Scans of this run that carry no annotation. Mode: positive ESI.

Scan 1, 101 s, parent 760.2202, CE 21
mz: [203.0854, 239.0949, 281.0508, 299.0612, 301.0592, 355.0703, 432.6946, 505.1033, 546.6117, 760.2209]
int: [0.26, 0.08, 0.08, 0.21, 0.10, 0.07, 0.06, 0.05, 0.07, 1.00]

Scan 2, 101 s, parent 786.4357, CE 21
mz: [202.0657, 203.0858, 258.8181, 374.7345, 376.7314, 432.6943, 434.6908, 436.6868, 550.6064, 786.4357]
int: [0.08, 0.27, 0.19, 0.11, 0.10, 0.11, 0.17, 0.09, 0.07, 1.00]

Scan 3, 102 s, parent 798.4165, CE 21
mz: [96.9219, 350.2664, 388.7114, 424.8883, 446.6718, 448.6673, 564.5842, 637.3770, 707.1382, 798.4169]
int: [0.16, 0.08, 0.11, 0.07, 0.10, 0.18, 0.08, 0.07, 0.07, 1.00]

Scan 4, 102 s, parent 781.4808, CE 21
mz: [254.8246, 256.2216, 256.8213, 374.7360, 430.6940, 432.6935, 490.6522, 551.5804, 726.4818, 728.4808]
int: [0.56, 0.36, 0.80, 0.69, 0.34, 0.86, 0.49, 0.45, 0.79, 1.00]

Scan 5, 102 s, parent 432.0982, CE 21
mz: [80.9478, 98.9842, 198.8624, 203.0855, 256.8217, 258.8177, 274.0979, 275.1020, 286.7513, 432.0981]
int: [0.09, 0.04, 0.06, 0.12, 0.05, 0.04, 0.09, 0.16, 0.03, 1.00]

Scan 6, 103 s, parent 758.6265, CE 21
mz: [203.0854, 221.0846, 225.0433, 281.0506, 299.0616, 355.0705, 359.0289, 415.0370, 429.0887, 503.1071]
int: [0.52, 0.26, 0.25, 0.51, 1.00, 0.52, 0.44, 0.49, 0.45, 0.27]

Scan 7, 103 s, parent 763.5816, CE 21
mz: [148.0078, 169.8308, 203.0850, 261.2094, 265.7993, 275.2359, 311.7679, 396.2213, 488.6532, 604.5712]
int: [0.15, 0.15, 1.00, 0.17, 0.18, 0.17, 0.15, 0.15, 0.17, 0.40]

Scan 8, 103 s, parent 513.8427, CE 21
mz: [61.1426, 62.5651, 76.3911, 92.7932, 120.7996, 123.3584, 187.7089, 203.0853, 423.2149, 450.0843]
int: [0.14, 0.16, 0.14, 0.15, 0.16, 0.14, 0.16, 1.00, 0.15, 0.14]

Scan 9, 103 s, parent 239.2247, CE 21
mz: [89.0598, 102.1277, 161.1311, 227.1766, 239.2235]
int: [0.08, 1.00, 0.06, 0.06, 0.08]

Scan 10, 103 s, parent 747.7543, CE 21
mz: [78.9018, 88.1214, 167.1808, 172.8202, 270.7522]
int: [0.81, 0.82, 0.75, 1.00, 0.79]

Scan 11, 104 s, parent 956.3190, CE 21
mz: [120.9739, 143.9166, 235.7914, 430.6978, 488.6576, 664.5226, 780.4444, 782.4426, 956.3163]
int: [0.25, 0.23, 0.26, 0.32, 0.30, 0.23, 0.47, 1.00, 0.79]

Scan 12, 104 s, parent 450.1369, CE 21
mz: [60.0807, 78.0477, 133.9037, 198.8634, 203.0854, 339.0687, 450.1380]
int: [1.00, 0.15, 0.14, 0.14, 0.84, 0.34, 0.70]

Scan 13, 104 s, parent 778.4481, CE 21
mz: [196.8655, 196.9305, 254.8242, 312.7829, 370.7411, 372.7391, 428.7007, 430.6975, 488.6533, 778.4492]
int: [0.09, 0.07, 0.26, 0.11, 0.16, 0.09, 0.23, 0.24, 0.21, 1.00]

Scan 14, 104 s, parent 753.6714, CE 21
mz: [80.9481, 82.9450, 200.0982, 203.0710, 228.1195, 228.9719, 675.3792]
int: [1.00, 0.59, 0.54, 0.55, 0.59, 0.53, 0.52]

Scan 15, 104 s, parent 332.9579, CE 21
mz: [77.0153, 166.0405, 203.0852, 246.9752, 260.9912, 262.9722, 272.9915, 276.9859, 291.0017, 332.9573]
int: [0.05, 0.05, 0.29, 0.07, 0.07, 0.06, 0.05, 0.58, 1.00, 0.38]

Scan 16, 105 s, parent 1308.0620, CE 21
mz: [548.6105, 664.5283, 666.5263, 722.4850, 778.4455, 780.4465, 782.4410, 784.4348, 786.4348, 1308.0631]
int: [0.07, 0.07, 0.08, 0.06, 0.06, 0.25, 0.48, 0.23, 0.09, 1.00]

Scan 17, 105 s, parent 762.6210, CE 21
mz: [80.9478, 378.7505, 409.8364, 601.2115, 695.3896]
int: [0.94, 1.00, 0.87, 0.91, 0.80]

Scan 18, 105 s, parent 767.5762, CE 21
mz: [131.0601, 186.0299, 203.0853, 224.0195, 264.1185, 332.9556, 536.0054]
int: [0.18, 0.17, 1.00, 0.18, 0.16, 0.21, 0.16]

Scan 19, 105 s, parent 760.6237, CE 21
mz: [149.0449, 202.0657, 203.0860, 281.0517, 299.0622, 300.0622, 355.0703, 359.0282, 431.0880, 505.1075]
int: [0.46, 0.31, 1.00, 0.39, 0.61, 0.25, 0.28, 0.37, 0.40, 0.35]

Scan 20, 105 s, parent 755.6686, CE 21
mz: [82.9451, 99.8927, 103.9638, 140.0648, 202.0888]
int: [0.71, 0.50, 0.47, 0.53, 1.00]

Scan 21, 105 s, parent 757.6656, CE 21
mz: [149.0451, 221.0841, 239.0950, 281.0521, 299.0620, 355.0703, 359.0291, 415.0372, 429.0894, 503.1080]
int: [0.34, 0.29, 0.31, 0.63, 1.00, 0.40, 0.45, 0.58, 0.56, 0.41]

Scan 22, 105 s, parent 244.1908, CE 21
mz: [183.0140, 201.0246, 212.2007, 213.0242, 215.0400, 217.0191, 226.1802, 227.0403, 231.0351, 244.1913]
int: [0.04, 0.19, 0.04, 0.13, 0.04, 0.05, 0.21, 0.05, 1.00, 0.05]

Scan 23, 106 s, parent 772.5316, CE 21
mz: [203.0851, 256.8224, 430.6976, 432.6931, 514.6715, 548.6146, 664.5258, 666.5248, 720.4923, 723.3549]
int: [1.00, 0.17, 0.29, 0.41, 0.16, 0.19, 0.36, 0.57, 0.19, 0.15]

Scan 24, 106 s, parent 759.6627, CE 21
mz: [149.0448, 221.0843, 281.0518, 299.0616, 300.0633, 355.0706, 356.0695, 359.0288, 416.0373, 430.0878]
int: [0.65, 0.45, 0.59, 1.00, 0.50, 0.42, 0.36, 0.58, 0.58, 0.34]

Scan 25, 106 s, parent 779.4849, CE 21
mz: [198.8634, 211.2033, 256.8211, 333.6691, 361.1718, 430.6962, 456.1326, 490.6529, 724.4830, 726.4814]
int: [0.23, 0.26, 0.74, 0.26, 0.23, 0.35, 0.27, 0.44, 0.59, 1.00]

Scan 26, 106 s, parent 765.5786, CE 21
mz: [123.0735, 215.0870, 336.8958, 368.8572, 471.2216, 476.2583, 488.6549, 547.0975, 604.5718, 606.5664]
int: [0.24, 0.25, 0.29, 0.23, 0.27, 0.28, 0.44, 0.29, 0.63, 1.00]

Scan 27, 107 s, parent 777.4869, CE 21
mz: [102.9117, 119.8362, 203.0858, 275.1817, 435.6676, 490.6524, 597.2936, 608.5691, 722.4876, 724.4836]
int: [0.17, 0.16, 1.00, 0.15, 0.17, 0.27, 0.16, 0.17, 0.32, 0.87]

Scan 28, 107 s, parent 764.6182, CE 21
mz: [146.8287, 203.0857, 215.9227, 364.9022, 477.2457, 515.1273, 550.6098]
int: [0.15, 1.00, 0.13, 0.16, 0.14, 0.14, 0.23]

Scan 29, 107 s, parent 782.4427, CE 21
mz: [254.8234, 256.8204, 372.7385, 374.7345, 430.6967, 432.6936, 488.6549, 490.6519, 548.6109, 782.4420]
int: [0.08, 0.14, 0.14, 0.09, 0.13, 0.16, 0.08, 0.14, 0.13, 1.00]

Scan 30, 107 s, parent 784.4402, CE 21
mz: [198.8625, 256.8213, 258.8182, 372.7377, 374.7362, 430.6975, 432.6933, 490.6520, 678.5029, 784.4382]
int: [0.07, 0.12, 0.07, 0.07, 0.09, 0.09, 0.11, 0.10, 0.06, 1.00]

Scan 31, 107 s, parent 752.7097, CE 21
mz: [203.0851, 231.8929, 368.2289, 416.2766, 471.5081]
int: [1.00, 0.14, 0.16, 0.16, 0.17]

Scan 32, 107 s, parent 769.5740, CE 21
mz: [119.8450, 135.8555, 272.0710, 608.5655, 610.5573]
int: [0.38, 0.35, 0.40, 1.00, 0.38]

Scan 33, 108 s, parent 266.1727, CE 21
mz: [66.0320, 67.0599, 96.0523, 125.0506, 125.1227, 203.0855, 224.0318, 241.0963, 266.1726]
int: [0.03, 0.03, 0.03, 0.03, 0.03, 0.15, 0.03, 0.03, 1.00]

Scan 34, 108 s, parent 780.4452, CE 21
mz: [254.8241, 256.8210, 314.7810, 370.7418, 372.7373, 430.6970, 432.6938, 488.6553, 546.6130, 780.4456]
int: [0.13, 0.11, 0.10, 0.08, 0.14, 0.24, 0.11, 0.11, 0.11, 1.00]

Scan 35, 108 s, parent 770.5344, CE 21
mz: [220.1040, 267.0593, 424.1997, 538.2401, 546.4814, 553.1313, 664.5316, 699.2802]
int: [0.37, 0.40, 0.45, 0.50, 0.40, 0.43, 1.00, 0.43]

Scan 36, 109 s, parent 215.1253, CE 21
mz: [74.0964, 141.9896, 201.0243, 203.0210, 203.0852, 215.1254]
int: [0.05, 0.03, 0.12, 0.20, 0.16, 1.00]

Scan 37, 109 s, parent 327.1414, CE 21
mz: [80.9479, 89.0597, 137.8882, 139.1081, 149.1033, 256.1839, 295.8441, 327.1413]
int: [0.02, 0.02, 0.02, 0.02, 0.02, 0.02, 0.02, 1.00]

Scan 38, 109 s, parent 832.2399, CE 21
mz: [221.0841, 239.0947, 281.0504, 282.0793, 299.0617, 344.9774, 355.0701, 415.0393, 449.4997, 832.2419]
int: [0.11, 0.07, 0.07, 0.07, 0.20, 0.07, 0.55, 0.12, 0.06, 1.00]

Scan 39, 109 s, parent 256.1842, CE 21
mz: [64.9084, 80.9478, 82.9449, 138.9065, 140.9035, 194.0092, 196.8652, 198.8624, 243.0155, 256.1840]
int: [0.02, 0.33, 0.13, 0.04, 0.06, 0.13, 0.04, 0.09, 0.03, 1.00]

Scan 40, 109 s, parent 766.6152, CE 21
mz: [85.9398, 229.0779, 239.0839, 298.1625, 312.9763, 457.4485, 751.0983]
int: [1.00, 0.98, 0.95, 0.91, 0.90, 0.99, 0.86]

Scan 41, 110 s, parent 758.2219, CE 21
mz: [203.0855, 221.0846, 281.0511, 299.0616, 355.0699, 359.0289, 415.0367, 429.0882, 503.1067, 758.2217]
int: [0.20, 0.09, 0.09, 0.36, 0.12, 0.19, 0.22, 0.14, 0.11, 1.00]

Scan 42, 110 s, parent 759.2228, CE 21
mz: [281.0513, 299.0619, 300.0620, 355.0687, 359.0292, 415.0365, 416.0377, 429.0910, 504.1080, 759.2219]
int: [0.12, 0.23, 0.11, 0.07, 0.10, 0.11, 0.11, 0.09, 0.12, 1.00]

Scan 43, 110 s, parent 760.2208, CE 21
mz: [149.0450, 278.9905, 281.0506, 299.0611, 300.0611, 301.0584, 417.0378, 431.0846, 546.6158, 760.2209]
int: [0.11, 0.06, 0.08, 0.14, 0.08, 0.10, 0.06, 0.08, 0.07, 1.00]

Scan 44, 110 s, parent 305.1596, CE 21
mz: [185.0806, 242.9807, 260.9912, 272.9914, 275.0069, 276.9857, 291.0018, 291.0223, 292.0018, 305.1568]
int: [0.04, 0.04, 0.35, 0.09, 0.13, 0.06, 1.00, 0.05, 0.05, 0.04]

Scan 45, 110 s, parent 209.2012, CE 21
mz: [107.9098, 149.0594, 209.2012]
int: [0.02, 0.02, 1.00]

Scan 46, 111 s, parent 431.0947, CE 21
mz: [80.9478, 82.9447, 100.1218, 103.9762, 198.8620, 274.0978, 275.1020, 292.8687, 314.7813, 419.0310]
int: [0.42, 0.30, 0.21, 0.17, 0.36, 0.50, 1.00, 0.18, 0.23, 0.18]

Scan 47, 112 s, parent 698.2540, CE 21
mz: [83.0387, 178.1540, 221.0845, 225.0433, 239.0952, 295.1038, 299.0612, 369.1223, 449.4339, 698.2527]
int: [0.14, 0.14, 0.52, 0.21, 0.34, 0.22, 0.16, 0.18, 0.16, 1.00]

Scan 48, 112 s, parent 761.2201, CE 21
mz: [184.0738, 301.0597, 337.3640, 432.0853, 479.7133, 546.6149, 548.6064, 665.7168, 711.1703, 761.2196]
int: [0.26, 0.11, 0.10, 0.09, 0.10, 0.11, 0.11, 0.10, 0.10, 1.00]

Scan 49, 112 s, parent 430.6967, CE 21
mz: [59.0363, 80.9480, 181.0647, 196.8651, 198.8627, 221.0400, 256.8216, 273.0914, 274.0991, 430.6955]
int: [0.05, 0.21, 0.14, 0.07, 0.06, 0.06, 0.10, 0.16, 1.00, 0.07]

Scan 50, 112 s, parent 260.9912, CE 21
mz: [52.0693, 81.9386, 82.9449, 119.9820, 160.0851, 173.9101, 185.0399]
int: [0.93, 0.93, 0.96, 0.98, 0.87, 0.87, 1.00]

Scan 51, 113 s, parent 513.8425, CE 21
mz: [75.0928, 77.0824, 115.1310, 155.9304, 192.1298, 206.1084, 408.7868, 424.9507, 425.9513, 511.0941]
int: [0.36, 0.38, 0.44, 0.39, 0.37, 0.42, 0.43, 0.85, 1.00, 0.38]

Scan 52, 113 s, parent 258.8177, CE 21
mz: [82.9449, 129.0184, 140.9037, 185.0811, 200.8592, 213.0253, 215.0404, 227.0405, 245.0506, 258.8181]
int: [0.41, 0.24, 0.13, 0.29, 0.15, 0.13, 0.19, 0.19, 1.00, 0.19]

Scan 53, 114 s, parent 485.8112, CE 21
mz: [72.8778, 155.0353, 203.0859, 438.9663]
int: [0.13, 0.13, 1.00, 0.17]

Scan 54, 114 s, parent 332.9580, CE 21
mz: [260.9917, 275.0071, 276.9858, 291.0016, 294.9976, 303.0374, 305.0176, 309.0110, 323.0290, 332.9580]
int: [0.07, 0.16, 0.55, 1.00, 0.05, 0.08, 0.22, 0.06, 0.05, 0.49]

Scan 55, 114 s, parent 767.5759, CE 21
mz: [82.8665, 86.0309, 103.0230, 156.9366, 193.1489, 424.0377, 606.5658, 608.5666]
int: [0.45, 0.49, 0.47, 0.55, 0.47, 0.54, 0.81, 1.00]

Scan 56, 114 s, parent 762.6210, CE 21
mz: [93.0075, 283.0484, 355.6797, 357.2511, 387.0164, 509.8129, 652.1398]
int: [0.77, 1.00, 0.72, 0.75, 0.81, 0.70, 0.72]

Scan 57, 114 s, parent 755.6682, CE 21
mz: [128.0778, 295.2664, 331.0627, 557.6740, 636.7475]
int: [0.77, 0.88, 0.96, 0.85, 1.00]

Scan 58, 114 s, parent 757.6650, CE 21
mz: [149.0450, 221.0846, 281.0516, 299.0614, 341.0186, 355.0702, 359.0285, 415.0375, 429.0887, 503.1070]
int: [0.42, 0.47, 0.50, 1.00, 0.27, 0.56, 0.37, 0.46, 0.66, 0.48]

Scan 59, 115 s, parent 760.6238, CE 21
mz: [149.0447, 203.0855, 281.0516, 283.0480, 299.0624, 301.0596, 341.0179, 355.0701, 417.0352, 429.0908]
int: [0.25, 1.00, 0.43, 0.25, 0.79, 0.34, 0.25, 0.26, 0.37, 0.26]

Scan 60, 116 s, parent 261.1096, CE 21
mz: [56.9395, 75.0777, 77.9778, 82.9450, 105.0232, 203.0856, 208.8989, 219.1007, 247.0478, 261.1098]
int: [0.03, 0.03, 0.02, 0.06, 0.03, 0.15, 0.03, 0.03, 0.06, 1.00]

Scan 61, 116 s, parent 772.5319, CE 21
mz: [159.1432, 232.0299, 287.7832, 351.9312, 393.7050, 666.5222]
int: [0.46, 0.60, 0.51, 0.57, 0.48, 1.00]

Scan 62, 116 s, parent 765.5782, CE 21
mz: [264.7748, 336.0090, 413.2289, 542.3035, 604.5706, 606.5684, 621.0236]
int: [0.44, 0.45, 0.45, 0.47, 0.48, 1.00, 0.46]

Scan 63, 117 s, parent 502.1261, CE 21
mz: [59.0492, 81.0305, 175.1329, 176.8779, 207.9426, 470.9029]
int: [1.00, 0.56, 0.65, 0.51, 0.45, 0.83]

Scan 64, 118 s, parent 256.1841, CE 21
mz: [80.9479, 82.9450, 88.0755, 138.9065, 140.9033, 194.0096, 198.8621, 256.1842]
int: [0.22, 0.08, 0.02, 0.02, 0.04, 0.13, 0.06, 1.00]

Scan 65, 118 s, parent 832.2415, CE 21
mz: [114.8566, 203.0855, 221.0849, 239.0947, 281.0508, 299.0626, 355.0694, 415.0360, 786.6335, 832.2415]
int: [0.05, 0.10, 0.14, 0.11, 0.07, 0.14, 0.40, 0.08, 0.05, 1.00]

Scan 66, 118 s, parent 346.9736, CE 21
mz: [260.9912, 272.9912, 275.0071, 276.9858, 287.0073, 291.0018, 305.0175, 309.0120, 323.0277, 346.9735]
int: [0.11, 0.10, 0.06, 0.06, 0.04, 0.98, 1.00, 0.06, 0.06, 0.16]

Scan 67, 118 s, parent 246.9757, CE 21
mz: [104.0208, 122.0667, 125.0591, 146.0179, 193.8022, 233.0306]
int: [0.18, 0.21, 0.19, 0.18, 0.19, 1.00]

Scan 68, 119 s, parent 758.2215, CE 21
mz: [225.0435, 281.0516, 299.0619, 341.0182, 355.0708, 359.0288, 415.0371, 429.0884, 503.1078, 758.2212]
int: [0.07, 0.12, 0.24, 0.07, 0.11, 0.11, 0.08, 0.10, 0.12, 1.00]

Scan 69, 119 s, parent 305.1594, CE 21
mz: [129.0180, 242.9803, 260.9912, 262.9709, 272.9916, 275.0070, 276.9858, 287.0067, 291.0016, 292.0016]
int: [0.04, 0.05, 0.32, 0.04, 0.09, 0.12, 0.07, 0.03, 1.00, 0.03]

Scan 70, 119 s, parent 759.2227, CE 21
mz: [149.0451, 281.0510, 299.0620, 300.0620, 359.0278, 360.0282, 416.0384, 429.0888, 504.1084, 759.2216]
int: [0.11, 0.12, 0.16, 0.13, 0.09, 0.08, 0.10, 0.11, 0.07, 1.00]

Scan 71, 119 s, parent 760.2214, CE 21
mz: [80.9479, 149.0448, 184.0733, 281.0512, 299.0619, 301.0589, 417.0334, 505.1073, 636.9698, 760.2203]
int: [0.05, 0.06, 0.10, 0.09, 0.11, 0.06, 0.08, 0.07, 0.06, 1.00]

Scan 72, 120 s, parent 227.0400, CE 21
mz: [167.0190, 183.0143, 185.0294, 197.0295, 201.0241, 209.1730, 210.1849, 213.0248, 215.0401, 227.0394]
int: [0.03, 0.04, 0.06, 0.23, 0.04, 0.04, 0.03, 0.07, 1.00, 0.08]

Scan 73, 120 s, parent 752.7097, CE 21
mz: [121.0766, 203.0859, 253.2070, 328.2271, 540.4332, 700.2923, 704.8326]
int: [0.43, 1.00, 0.42, 0.38, 0.46, 0.42, 0.43]

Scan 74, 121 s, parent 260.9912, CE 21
mz: [74.9356, 82.9448, 207.9923, 260.9918]
int: [0.61, 1.00, 0.71, 0.86]

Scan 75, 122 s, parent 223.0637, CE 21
mz: [91.0982, 99.0441, 164.9208, 191.0442, 207.0325, 223.0636]
int: [0.03, 0.17, 0.09, 0.03, 0.07, 1.00]

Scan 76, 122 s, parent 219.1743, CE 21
mz: [102.1032, 180.0543, 186.9278, 196.9993, 205.0001, 219.1742]
int: [0.03, 0.03, 0.03, 0.03, 0.06, 1.00]

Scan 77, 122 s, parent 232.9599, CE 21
mz: [125.9265, 150.8524, 177.1275, 201.0058, 203.0852, 215.0212, 219.0158]
int: [0.15, 0.13, 0.14, 0.23, 1.00, 0.15, 0.99]

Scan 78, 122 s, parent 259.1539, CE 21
mz: [80.9479, 82.9450, 129.0182, 140.9031, 185.0809, 197.0304, 215.0407, 227.0403, 245.0508, 259.1519]
int: [0.19, 0.18, 0.48, 0.07, 0.23, 0.06, 0.17, 0.08, 1.00, 0.12]

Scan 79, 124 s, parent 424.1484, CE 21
mz: [63.0354, 73.0485, 80.9477, 203.0856, 285.8840, 308.7627, 363.0041, 366.7184, 393.0159, 410.9360]
int: [0.18, 0.17, 0.38, 1.00, 0.25, 0.48, 0.27, 0.20, 0.37, 0.50]

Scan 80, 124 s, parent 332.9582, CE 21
mz: [256.9965, 260.9912, 272.9914, 275.0069, 276.9862, 291.0018, 303.0385, 305.0173, 309.0118, 332.9583]
int: [0.11, 0.08, 0.09, 0.45, 0.59, 1.00, 0.15, 0.52, 0.11, 0.51]

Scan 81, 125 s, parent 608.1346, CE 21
mz: [66.0347, 82.9451, 91.0358, 101.1098, 317.0188, 381.2420, 484.9155, 485.0058, 499.0277, 529.4852]
int: [0.78, 1.00, 0.81, 0.78, 0.75, 0.83, 0.75, 0.76, 0.98, 0.80]

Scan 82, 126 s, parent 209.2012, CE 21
mz: [52.9082, 77.0393, 90.1071, 95.0856, 125.0963, 135.0803, 149.0233, 151.1114, 153.1275, 209.2013]
int: [0.01, 0.02, 0.02, 0.03, 0.02, 0.02, 0.03, 0.02, 0.02, 1.00]

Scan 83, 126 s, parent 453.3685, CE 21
mz: [87.0441, 210.1851, 227.2119, 346.9735, 347.9734, 364.9837, 379.0000, 397.0106, 424.9530, 453.3682]
int: [0.11, 0.41, 0.13, 1.00, 0.15, 0.11, 0.22, 0.16, 0.22, 0.69]

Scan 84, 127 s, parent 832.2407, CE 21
mz: [138.1202, 221.0843, 281.0517, 299.0619, 355.0700, 359.0291, 429.0920, 584.1144, 754.4090, 832.2402]
int: [0.06, 0.07, 0.10, 0.20, 0.50, 0.07, 0.06, 0.06, 0.06, 1.00]

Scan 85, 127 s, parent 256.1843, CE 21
mz: [80.9478, 82.9450, 140.9038, 194.0093, 198.8621, 203.0853, 256.1841]
int: [0.10, 0.03, 0.02, 0.12, 0.04, 0.09, 1.00]

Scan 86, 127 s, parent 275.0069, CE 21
mz: [51.9408, 158.0489, 203.0855, 217.0860, 258.0687]
int: [0.18, 0.19, 1.00, 0.19, 0.19]

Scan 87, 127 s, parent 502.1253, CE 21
mz: [59.0492, 76.8893, 80.9477, 88.1121, 98.1316, 137.9499, 141.0484, 175.1326, 370.9203, 425.0691]
int: [1.00, 0.48, 0.71, 0.67, 0.51, 0.48, 0.40, 0.56, 0.51, 0.53]

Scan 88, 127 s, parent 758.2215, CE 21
mz: [149.0449, 203.0856, 281.0511, 299.0617, 355.0697, 359.0285, 415.0361, 429.0882, 503.1079, 758.2214]
int: [0.09, 0.18, 0.11, 0.32, 0.16, 0.17, 0.11, 0.11, 0.10, 1.00]

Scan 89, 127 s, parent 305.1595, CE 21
mz: [203.0850, 212.2369, 213.2406, 242.9806, 260.9911, 272.9916, 275.0072, 287.0071, 291.0018, 292.0025]
int: [0.16, 0.06, 0.06, 0.06, 0.40, 0.09, 0.09, 0.05, 1.00, 0.06]

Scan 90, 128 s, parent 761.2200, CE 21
mz: [184.0735, 207.2395, 299.0618, 361.0243, 364.1328, 417.0350, 432.0862, 554.0788, 687.3654, 761.2219]
int: [0.27, 0.11, 0.16, 0.11, 0.11, 0.14, 0.12, 0.10, 0.11, 1.00]

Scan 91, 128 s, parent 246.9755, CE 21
mz: [96.8913, 156.0672, 166.0049, 182.1933, 203.0216, 211.1311, 233.0314]
int: [0.20, 0.21, 0.20, 0.22, 0.32, 0.27, 1.00]

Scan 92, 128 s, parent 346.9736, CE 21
mz: [260.9912, 272.9912, 275.0068, 276.9860, 287.0073, 291.0019, 305.0175, 309.0127, 323.0282, 346.9740]
int: [0.13, 0.10, 0.05, 0.05, 0.03, 0.97, 1.00, 0.06, 0.05, 0.13]

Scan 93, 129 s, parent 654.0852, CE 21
mz: [73.0401, 124.1019, 251.1468, 303.0230, 322.3073, 409.9888, 415.7657, 448.9040, 498.9338, 646.9987]
int: [0.87, 0.77, 0.81, 0.93, 0.83, 0.91, 0.98, 0.88, 1.00, 0.92]

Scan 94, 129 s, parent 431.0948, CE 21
mz: [63.9034, 80.9477, 98.9841, 181.0648, 203.0854, 273.0891, 274.0986, 296.2732, 367.2291, 431.0944]
int: [0.02, 0.03, 0.03, 0.03, 0.11, 0.02, 0.20, 0.02, 0.02, 1.00]

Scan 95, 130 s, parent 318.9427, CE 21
mz: [80.9476, 106.8972, 256.9963, 273.2592, 275.0068, 276.9862, 287.0068, 291.0013, 305.0174, 318.9420]
int: [0.02, 0.02, 0.09, 0.02, 0.39, 0.05, 0.08, 0.04, 1.00, 0.10]

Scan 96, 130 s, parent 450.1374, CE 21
mz: [60.0808, 80.9480, 149.0235, 220.9239, 339.0674, 450.1367]
int: [1.00, 0.09, 0.08, 0.09, 0.13, 0.18]

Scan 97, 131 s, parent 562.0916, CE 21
mz: [85.0989, 316.7553, 438.9671, 511.2607]
int: [0.65, 0.62, 1.00, 0.75]

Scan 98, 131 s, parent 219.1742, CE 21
mz: [118.0882, 183.1030, 189.0062, 203.0853, 203.1435, 205.0001, 219.1743]
int: [0.03, 0.03, 0.05, 0.20, 0.04, 0.07, 1.00]

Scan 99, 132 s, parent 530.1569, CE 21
mz: [76.0085, 105.9727, 164.0663, 278.8135, 498.9308]
int: [0.64, 0.67, 0.70, 0.70, 1.00]

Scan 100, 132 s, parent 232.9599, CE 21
mz: [55.9555, 88.0788, 136.8823, 203.0855, 215.0217, 219.0158]
int: [0.19, 0.20, 0.20, 1.00, 0.26, 0.60]

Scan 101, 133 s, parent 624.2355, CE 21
mz: [107.0041, 167.0553, 183.1812, 221.0842, 237.7705, 237.8934, 239.0955, 295.1040, 369.1210, 624.2384]
int: [0.48, 0.47, 0.46, 0.63, 0.50, 0.51, 1.00, 0.50, 0.49, 1.00]

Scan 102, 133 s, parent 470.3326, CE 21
mz: [87.0442, 203.0851, 250.8197, 383.8100, 424.9516, 438.9648, 442.3260, 464.3089, 470.3315]
int: [0.38, 1.00, 0.14, 0.19, 0.46, 0.24, 0.13, 0.13, 0.24]

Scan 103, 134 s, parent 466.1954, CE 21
mz: [60.0809, 66.0555, 203.0850, 269.1023, 324.0901, 347.8656, 379.2845, 389.3759]
int: [0.17, 0.14, 1.00, 0.15, 0.15, 0.12, 0.14, 0.14]

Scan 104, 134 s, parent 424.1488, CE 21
mz: [80.9480, 175.0027, 308.7624, 322.7392, 333.9003, 410.9345]
int: [0.81, 0.57, 0.68, 0.60, 0.57, 1.00]

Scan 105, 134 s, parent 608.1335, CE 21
mz: [80.0514, 137.1335, 143.1759, 148.8093, 203.0850, 359.3285, 452.9796, 478.7585]
int: [0.18, 0.16, 0.17, 0.17, 1.00, 0.16, 0.20, 0.17]

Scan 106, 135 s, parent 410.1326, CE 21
mz: [80.9477, 92.0242, 115.9950, 118.0491, 143.0539, 178.0868, 209.0106, 237.2732, 239.0545, 245.8107]
int: [1.00, 0.74, 0.75, 0.64, 0.65, 0.66, 0.64, 0.76, 0.68, 0.77]

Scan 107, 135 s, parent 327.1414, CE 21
mz: [60.0342, 82.0676, 84.0187, 98.9842, 133.8965, 174.9923, 191.9238, 222.2542, 271.2350, 327.1411]
int: [0.02, 0.02, 0.02, 0.06, 0.02, 0.03, 0.02, 0.03, 0.02, 1.00]

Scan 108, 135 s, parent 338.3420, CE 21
mz: [56.9659, 166.1979, 208.1641, 213.9793, 233.7476, 253.2754, 256.2653, 302.2837, 338.3416]
int: [0.06, 0.08, 0.07, 0.06, 0.07, 0.06, 0.06, 0.07, 1.00]

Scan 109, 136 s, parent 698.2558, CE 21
mz: [149.0447, 150.1418, 191.8188, 221.0843, 239.0950, 295.1034, 299.0627, 369.1240, 458.0641, 698.2550]
int: [0.30, 0.17, 0.20, 0.36, 0.24, 0.29, 0.18, 0.22, 0.18, 1.00]

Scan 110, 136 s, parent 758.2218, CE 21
mz: [149.0447, 225.0430, 281.0509, 299.0616, 355.0706, 359.0279, 415.0352, 429.0886, 503.1064, 758.2205]
int: [0.08, 0.06, 0.10, 0.41, 0.14, 0.18, 0.16, 0.12, 0.11, 1.00]

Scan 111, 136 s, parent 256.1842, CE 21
mz: [55.9147, 80.9479, 82.9449, 138.9061, 194.0087, 256.1840]
int: [0.02, 0.09, 0.03, 0.02, 0.12, 1.00]

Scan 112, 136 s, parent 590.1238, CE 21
mz: [182.1717, 259.1093, 329.2748, 410.9341, 433.2155, 458.2014, 564.0670]
int: [0.79, 0.84, 0.79, 0.88, 0.77, 1.00, 0.87]

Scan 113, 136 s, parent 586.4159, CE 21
mz: [74.0966, 80.9477, 87.0442, 117.0909, 203.0849, 282.0212, 409.7945, 517.0823, 569.3906, 586.4167]
int: [0.20, 0.17, 0.44, 0.17, 0.41, 0.13, 0.19, 0.16, 0.19, 1.00]

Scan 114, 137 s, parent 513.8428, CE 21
mz: [67.8840, 89.0598, 188.2348, 225.0293, 249.7953, 351.0576, 424.9510, 425.9526, 467.3121]
int: [0.31, 0.37, 0.41, 0.41, 0.36, 0.32, 0.91, 1.00, 0.46]

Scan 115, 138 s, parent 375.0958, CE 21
mz: [59.0604, 184.9063, 258.9763, 272.9922, 276.9862, 291.0020, 309.0121, 375.0958]
int: [0.02, 0.02, 0.03, 0.04, 0.45, 1.00, 0.08, 0.50]

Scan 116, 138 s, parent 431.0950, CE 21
mz: [98.9841, 181.8658, 182.9441, 206.1775, 232.1149, 274.0982, 302.1963, 412.6961, 415.4836, 431.0943]
int: [0.12, 0.06, 0.06, 0.06, 0.06, 0.18, 0.06, 0.06, 0.06, 1.00]

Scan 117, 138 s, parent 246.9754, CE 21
mz: [84.9803, 233.0324]
int: [0.28, 1.00]

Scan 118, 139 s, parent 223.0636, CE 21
mz: [99.0440, 149.0236, 164.9207, 203.0854, 207.0319, 223.0637]
int: [0.05, 0.03, 0.02, 0.13, 0.10, 1.00]

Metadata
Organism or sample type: Homo sapiens; human cytomegalovirus
Acquired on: Thermo Orbitrap Exploris 240
Sample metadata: time: 72 hours post infection; strain: primary human foreskin fibroblasts (HFF); treatment: HCMV infection with vehicle (water); method: positive mode, reversed phase C18; material: cultured primary fibroblast cells; chromatography: Reversed phase; Phenomenex Kinetex C18 (100 x 2.1mm,2.6um)
Title: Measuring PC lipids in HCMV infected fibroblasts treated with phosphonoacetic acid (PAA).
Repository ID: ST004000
